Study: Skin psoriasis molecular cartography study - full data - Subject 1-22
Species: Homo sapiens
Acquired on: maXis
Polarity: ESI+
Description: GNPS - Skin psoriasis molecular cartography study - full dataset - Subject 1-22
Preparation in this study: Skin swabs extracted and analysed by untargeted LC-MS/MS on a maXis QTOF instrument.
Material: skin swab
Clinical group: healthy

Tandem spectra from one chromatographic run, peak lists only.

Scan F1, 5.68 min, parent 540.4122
# 33-100%
109.108,131.083,151.111,157.121,169.119,175.133,181.119,183.103,193.157,215.172,251.183,279.190,299.313,357.212,392.181,489.359,521.331,523.381,524.398,525.310
# 8-33%
143.100,144.107,158.122,176.982,207.143,231.015,241.119,243.138,246.916,247.167,248.902,253.162,301.126,424.977,521.408,529.138

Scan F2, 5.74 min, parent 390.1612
# 33-100%
269.249,367.143,388.343
# 8-33%
97.099,108.092,149.022,195.112,225.156,247.115,253.216,263.051,270.255,271.094,271.244,279.180,281.192,287.190,303.190,306.190,318.150,337.218,353.224,368.139,369.179,374.185,385.154,387.163,388.111
# 0-8%
129.007,239.194,369.147

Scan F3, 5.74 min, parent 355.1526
# 33-100%
355.151
# 8-33%
94.070,97.064,159.083,161.133,173.096,245.226,246.235,253.133,272.150,301.213,313.173,313.298,314.188,331.194,331.305,332.299,353.335
# 0-8%
135.088,155.138,190.115,236.144,263.232,282.284,288.138,309.166,332.202,343.192

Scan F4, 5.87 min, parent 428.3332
# 33-100%
307.264,428.330
# 8-33%
85.099,93.071,121.098,175.127,193.081,217.075,225.145,229.120,229.182,230.130,233.123,235.041,237.096,243.176,257.109,286.211,291.134,308.265,321.297,336.281,353.238,356.177,364.271,365.289,371.228,378.802,389.147,391.285,423.181,426.289,426.316
# 0-8%
264.018,305.112,413.186

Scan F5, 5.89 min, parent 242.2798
# 33-100%
242.283
# 8-33%
99.043,109.097

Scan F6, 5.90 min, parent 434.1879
# 33-100%
331.218,411.174
# 8-33%
109.063,133.085,136.080,154.091,170.106,213.105,215.060,225.148,241.145,243.169,261.175,263.130,271.243,283.119,287.188,288.202,297.247,311.188,313.206,349.223,367.247,393.160,399.228,412.182,413.182,429.167,429.197,432.243
# 0-8%
293.211,305.206,318.163,393.458,394.174,410.283

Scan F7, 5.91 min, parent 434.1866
# 33-100%
287.195,331.213,393.158,411.171
# 8-33%
89.059,127.114,185.189,211.164,223.139,225.144,226.151,243.154,243.171,259.149,261.174,263.083,269.183,286.199,292.285,297.242,303.188,305.198,319.229,329.223,332.175,335.237,349.222,381.159,395.176,405.175,407.465,411.126,412.172,413.169,415.268,417.309

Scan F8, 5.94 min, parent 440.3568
# 33-100%
341.271,342.277,362.223,421.229,423.336,440.351
# 8-33%
89.058,109.061,125.160,126.062,142.944,171.082,184.070,186.138,221.132,229.214,231.118,249.146,270.174,283.175,313.209,318.167,321.171,321.279,327.201,332.225,358.246,363.240,377.247,399.169,403.282,405.160,405.305,422.236,423.257,424.334

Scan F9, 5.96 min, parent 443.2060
# 33-100%
363.308,443.206
# 8-33%
177.106,195.121,283.168,364.311
# 0-8%
89.062,109.068,133.088,134.091,142.940,176.885,186.087,187.153,193.122,229.142,258.068,301.278,319.220,319.275,357.203,365.316,378.254,379.228,380.300,407.246,423.265,423.327,424.332,425.337,427.301,433.212,440.360,441.012,441.288,441.363

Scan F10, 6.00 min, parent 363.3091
# 33-100%
133.086,195.125,363.307
# 8-33%
89.063,101.058,103.075,117.096,151.091,199.195,257.243,266.262,301.273
# 0-8%
134.090,134.988,157.081,169.192,170.202,177.111,192.154,197.128,209.117,214.221,216.031,248.130,275.187,317.160,344.255,346.219,361.292

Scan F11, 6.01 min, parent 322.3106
# 33-100%
322.309
# 8-33%
169.086,189.111,222.168,237.109,320.223
# 0-8%
186.872,291.204

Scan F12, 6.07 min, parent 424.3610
# 33-100%
322.304,407.331
# 8-33%
99.081,133.082,139.080,168.079,198.987,200.978,222.139,233.188,239.152,267.124,320.296,323.312,408.337
# 0-8%
121.062,163.110,177.111,195.127,204.113,216.155,253.180,291.210,301.259,321.302,359.061,369.272,391.281,406.283,409.345

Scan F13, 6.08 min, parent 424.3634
# 33-100%
322.309,407.338
# 8-33%
89.064,99.006,109.069,117.092,127.151,175.121,177.107,233.173,247.204,261.224,264.891,271.236,291.219,294.248,323.325,408.348,424.362
# 0-8%
147.106,165.126,200.995,217.071,221.052,227.061,273.177,282.252,296.189,315.176,383.238,391.328,408.308,419.190

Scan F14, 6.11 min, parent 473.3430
# 33-100%
473.346
# 0-8%
129.054,133.086,134.070,137.015,160.122,161.128,175.149,181.057,181.119,200.151,223.150,241.212,245.037,257.150,257.957,261.119,265.171,282.273,283.168,355.178,387.170,404.150,407.255,408.145,410.144,414.217,425.155,439.316,453.366,455.333,457.261,457.305,459.304,463.282,471.295

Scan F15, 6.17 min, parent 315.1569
# 33-100%
315.160
# 8-33%
133.103,149.055,151.066,163.116,181.121,224.206,255.169,257.250,263.226,281.243
# 0-8%
264.270

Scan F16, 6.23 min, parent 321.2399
# 33-100%
321.244
# 8-33%
107.068,109.101,111.115,215.088,281.072,319.218
# 0-8%
194.085,198.106,221.118,233.181,263.237,279.215,319.173

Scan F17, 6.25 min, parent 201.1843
# 33-100%
201.181
# 8-33%
97.067,103.081,159.944
# 0-8%
91.955

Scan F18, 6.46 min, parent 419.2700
# 33-100%
417.381,419.276
# 8-33%
132.106,311.293,312.300,396.180,416.378
# 0-8%
114.088,124.043,130.855,133.107,148.084,151.115,155.013,163.079,175.061,175.085,182.076,235.013,238.156,263.238,271.191,275.161,275.194,305.064,313.297,315.219,317.941,359.256,371.211,400.297,403.282,409.682,417.276

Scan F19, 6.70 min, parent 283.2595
# 33-100%
103.078,111.115,115.075,135.116,143.113,176.146,182.101,191.179,203.117,237.183,241.185,247.239,265.255,280.789

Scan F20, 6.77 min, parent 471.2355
# 33-100%
471.238
# 8-33%
115.079,187.146,195.123,203.103,313.267,391.340,392.330,392.364
# 0-8%
75.040,97.099,185.130,201.146,213.168,215.182,247.173,261.196,305.174,310.177,339.278,364.283,369.319,392.289,415.217,425.256,427.190,437.234,441.272,451.315,455.337,468.400,469.343,469.455

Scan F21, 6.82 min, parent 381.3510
# 33-100%
381.353
# 8-33%
96.078,97.066,135.112,147.116,161.135,173.133,199.145,225.162,315.162,340.367,345.077,363.329,364.335
# 0-8%
351.252,379.288

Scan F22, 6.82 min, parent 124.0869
# 33-100%
124.087
# 8-33%
123.121,124.036

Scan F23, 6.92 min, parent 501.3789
# 33-100%
501.378
# 8-33%
177.115,283.260
# 0-8%
89.058,91.061,95.089,102.067,111.042,117.089,131.086,133.089,139.097,141.161,168.036,177.090,189.167,197.098,197.112,233.125,234.075,250.137,278.083,287.133,287.157,292.227,293.209,323.239,353.335,375.179,385.241,421.230,437.238,464.342,483.351,499.332,499.391

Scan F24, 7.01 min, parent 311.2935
# 33-100%
311.290
# 8-33%
103.074,111.123,123.120,141.088,167.150,181.169,189.160,257.232,265.242,272.232,291.202,293.283
# 0-8%
259.243

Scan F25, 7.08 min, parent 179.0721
# 33-100%
161.058
# 8-33%
119.058,179.071
# 0-8%
133.060,149.057

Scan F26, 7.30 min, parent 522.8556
# 33-100%
283.264
# 8-33%
101.062,177.113,284.274
# 0-8%
83.084,95.090,117.092,133.086,133.097,134.036,134.086,170.091,172.180,178.111,179.004,221.140,231.206,233.073,233.190,239.237,243.123,285.272,289.202,311.270,311.298,319.200,327.306,347.161,417.297,437.255,480.379,486.260,521.309

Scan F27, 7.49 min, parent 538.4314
# 33-100%
283.263
# 8-33%
284.268,521.400,538.429
# 0-8%
89.054,97.062,118.090,125.100,133.087,134.085,164.077,191.084,239.235,255.161,281.114,285.270,291.160,309.288,321.175,327.279,379.165,379.213,405.283,433.245,522.405,523.415,535.389,536.352

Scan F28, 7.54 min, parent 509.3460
# 33-100%
509.345
# 8-33%
493.409
# 0-8%
97.103,109.099,125.127,135.086,138.062,157.092,165.092,177.115,183.030,197.081,213.104,227.120,233.157,235.104,239.227,253.099,254.258,257.244,281.290,283.165,284.193,299.293,322.238,369.209,381.270,405.360,427.330,449.344,489.358,493.349,494.414,495.432,506.358,507.355

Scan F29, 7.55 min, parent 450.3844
# 33-100%
149.022,283.263
# 8-33%
133.086,141.123,239.151,275.163,284.264,289.144,293.182,433.355
# 0-8%
89.058,91.059,97.065,97.103,125.135,154.093,161.131,167.027,168.037,195.116,207.171,239.093,239.245,276.175,285.268,290.143,327.106,349.287,355.297,375.311,394.353,417.294,434.358,435.311,448.769,450.382

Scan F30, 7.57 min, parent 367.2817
# 33-100%
367.283
# 8-33%
365.261
# 0-8%
102.067,108.127,169.217,181.086,182.125,209.110,279.135,295.187,307.256,325.156,331.086,333.293,350.236,351.285,365.144,365.193

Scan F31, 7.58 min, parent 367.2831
# 33-100%
367.280
# 8-33%
101.076,107.084,179.107,209.128,333.282,365.128,365.215,365.263
# 0-8%
167.103,351.274,365.344

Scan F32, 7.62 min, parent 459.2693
# 33-100%
457.292,459.272
# 0-8%
105.075,111.085,135.112,149.125,168.140,171.016,171.118,183.127,185.115,195.066,195.143,199.078,208.110,229.157,253.121,263.221,283.180,293.208,309.269,309.290,313.272,315.154,316.158,332.163,333.131,367.291,371.201,376.348,377.356,385.203,387.097,456.276,456.324,457.223

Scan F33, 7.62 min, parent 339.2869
# 33-100%
339.286
# 0-8%
127.146,169.057,185.018,199.024,211.024,225.050,249.269,265.245,305.294

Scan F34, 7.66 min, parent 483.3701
# 33-100%
481.351,483.374
# 8-33%
109.098,133.083,189.112,267.271
# 0-8%
96.092,97.097,111.043,111.117,125.101,126.110,127.078,143.068,155.181,171.110,207.137,211.137,215.147,219.106,225.115,239.171,270.176,273.209,279.146,307.293,311.286,313.271,317.197,338.286,399.233,409.231,412.383,465.372,467.310,467.400

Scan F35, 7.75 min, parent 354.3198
# 33-100%
331.303,332.303,354.317
# 8-33%
118.076,131.090,245.234,295.122,313.289,333.301,349.318
# 0-8%
97.042,101.037,117.072,125.095,131.109,135.117,145.105,149.093,170.140,177.121,181.161,190.074,201.164,237.105,239.215,277.236,312.276,314.289,329.285,336.243

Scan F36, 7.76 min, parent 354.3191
# 33-100%
331.303,354.318
# 8-33%
313.294,332.304
# 0-8%
85.046,95.084,96.017,97.101,100.075,101.037,113.079,117.076,125.133,131.090,137.129,140.085,143.088,147.087,205.197,207.215,230.107,231.211,233.223,293.275,296.283,297.289,303.273,304.273,311.288,314.294,319.299,331.378,335.305,339.287,349.302,350.317

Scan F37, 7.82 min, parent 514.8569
# 33-100%
311.294
# 8-33%
267.270,312.296,327.285,497.383
# 0-8%
101.068,109.103,115.072,123.113,126.095,133.092,168.035,177.085,177.113,183.106,187.147,195.103,197.218,199.095,215.120,221.075,229.116,233.154,243.204,245.137,251.124,253.041,257.252,258.119,266.203,310.970,313.275,387.262,419.223,421.323,506.344

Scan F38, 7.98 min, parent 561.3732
# 33-100%
561.379
# 8-33%
97.068,136.100,141.124,161.089,188.080,189.125,205.079,218.202,230.090,233.179,249.123,255.227,273.104,305.174,307.183,307.201,308.197,311.282,314.267,316.278,319.224,327.177,373.241,419.344,441.304,491.351,505.301,541.407,544.389,558.374,559.267,559.357,559.393,559.439
# 0-8%
139.072

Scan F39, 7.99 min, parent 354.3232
# 33-100%
331.304,354.318
# 8-33%
117.076,284.293,313.289,332.305
# 0-8%
89.042,95.015,97.044,99.059,101.042,113.082,131.089,135.080,157.101,168.820,169.137,189.134,225.208,230.137,231.198,233.199,243.214,263.223,274.232,275.228,285.255,302.169,313.323,331.239,333.303,333.329,339.146,339.327,349.316,350.315

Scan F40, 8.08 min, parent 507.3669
# 33-100%
507.367
# 8-33%
311.293,505.347
# 0-8%
97.100,115.078,125.057,125.096,145.100,181.080,183.097,195.105,227.193,249.154,251.129,265.099,310.294,312.303,327.115,329.204,365.253,365.310,383.028,408.292,419.311,421.287,431.314,432.264,435.225,435.382,453.246,461.377,468.372,489.476,491.319,492.435,505.400
